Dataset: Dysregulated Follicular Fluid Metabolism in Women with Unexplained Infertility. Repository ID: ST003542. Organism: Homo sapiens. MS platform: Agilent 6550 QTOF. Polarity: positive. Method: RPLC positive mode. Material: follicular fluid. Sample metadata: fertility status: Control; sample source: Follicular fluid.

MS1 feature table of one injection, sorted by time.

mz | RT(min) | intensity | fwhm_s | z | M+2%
218.146 | 2.23 | 9.0e2 | 17 | - | -
120.052 | 2.23 | 8.7e2 | 43 | - | -
352.227 | 2.23 | 7.6e2 | 24 | - | -
353.100 | 2.23 | 5.8e2 | 57 | - | -
189.157 | 2.28 | 1.5e4 | 27 | 1 | -
174.146 | 2.28 | 9.9e3 | 28 | - | -
186.058 | 2.28 | 7.1e3 | 93 | - | -
194.079 | 2.28 | 6.7e3 | 32 | - | -
115.005 | 2.28 | 6.1e3 | 313 | - | -
139.083 | 2.28 | 5.3e3 | 42 | - | -
290.156 | 2.28 | 5.3e3 | 32 | 1 | -
168.063 | 2.28 | 3.5e3 | 39 | - | -
453.138 | 2.28 | 2.7e3 | 35 | 1 | -
196.093 | 2.28 | 2.7e3 | 54 | - | -
254.155 | 2.28 | 1.9e3 | 22 | - | -
292.162 | 2.28 | 1.8e3 | 43 | - | -
159.148 | 2.28 | 1.6e3 | 32 | - | -
167.082 | 2.28 | 1.5e3 | 29 | - | -
117.021 | 2.28 | 1.4e3 | 50 | - | -
127.084 | 2.28 | 1.2e3 | 58 | - | -
286.125 | 2.28 | 1.2e3 | 32 | - | -
126.054 | 2.28 | 1.1e3 | 60 | - | -
109.040 | 2.28 | 1.0e3 | 134 | - | -
251.097 | 2.28 | 9.9e2 | 39 | - | -
259.163 | 2.28 | 9.7e2 | 30 | - | -
274.980 | 2.28 | 8.8e2 | 123 | - | -
141.981 | 2.28 | 8.5e2 | 79 | - | -
284.290 | 2.28 | 7.6e2 | 123 | - | -
332.196 | 2.28 | 7.3e2 | 25 | - | -
200.091 | 2.28 | 7.2e2 | 67 | - | -
228.122 | 2.28 | 7.0e2 | 55 | - | -
142.933 | 2.28 | 6.3e2 | 42 | - | -
145.964 | 2.28 | 5.4e2 | 38 | - | -
143.079 | 2.36 | 9.6e3 | 27 | - | -
108.043 | 2.36 | 6.0e3 | 35 | - | -
187.061 | 2.36 | 3.3e3 | 112 | - | -
396.081 | 2.36 | 2.9e3 | 63 | - | -
126.098 | 2.36 | 1.5e3 | 15 | - | -
269.134 | 2.36 | 1.5e3 | 39 | - | -
318.187 | 2.36 | 1.5e3 | 55 | - | -
